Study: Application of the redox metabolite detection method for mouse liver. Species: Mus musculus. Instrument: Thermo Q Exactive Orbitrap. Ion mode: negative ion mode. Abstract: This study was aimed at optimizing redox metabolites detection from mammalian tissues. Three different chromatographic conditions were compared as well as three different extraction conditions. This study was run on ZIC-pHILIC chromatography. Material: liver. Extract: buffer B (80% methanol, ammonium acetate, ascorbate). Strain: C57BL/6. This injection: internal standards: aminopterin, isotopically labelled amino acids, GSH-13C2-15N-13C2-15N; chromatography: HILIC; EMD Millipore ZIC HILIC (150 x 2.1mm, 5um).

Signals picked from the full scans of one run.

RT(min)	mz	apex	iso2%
9.54	286.920	2.7e4	-
9.54	137.987	2.7e4	-
9.54	167.046	2.7e4	-
9.54	126.020	2.5e4	-
9.54	141.056	2.5e4	-
9.54	304.061	2.4e4	-
9.54	361.996	2.1e4	-
9.54	611.148	2.1e4	-
9.56	572.233	3.7e4	-
9.56	646.286	2.2e4	-
9.56	679.111	7.6e4	-
9.56	306.106	6.8e4	-
9.56	228.099	6.0e4	-
9.56	382.101	5.6e4	-
9.56	141.067	5.4e4	-
9.56	185.057	5.2e4	-
9.56	632.271	4.0e4	-
9.56	488.028	3.8e4	-
9.56	152.035	3.1e4	-
9.56	131.071	3.1e4	-
9.56	94.030	2.6e4	-
9.56	108.045	2.5e4	-
9.56	498.102	2.5e4	-
9.56	225.186	2.4e4	-
9.56	260.088	2.2e4	-
9.56	337.205	1.8e4	-
9.56	267.072	1.8e4	-
9.59	74.991	7.2e4	-
9.59	418.070	6.0e4	-
9.59	224.083	4.3e4	-
9.59	309.084	3.7e4	-
9.59	173.082	2.8e4	-
9.59	125.061	2.6e4	-
9.59	306.017	2.3e4	-
9.59	112.999	2.3e4	-
9.59	942.232	2.3e4	-
9.59	168.013	2.2e4	-
9.59	522.011	2.2e4	-
9.59	251.165	2.1e4	-
9.59	135.057	2.0e4	-
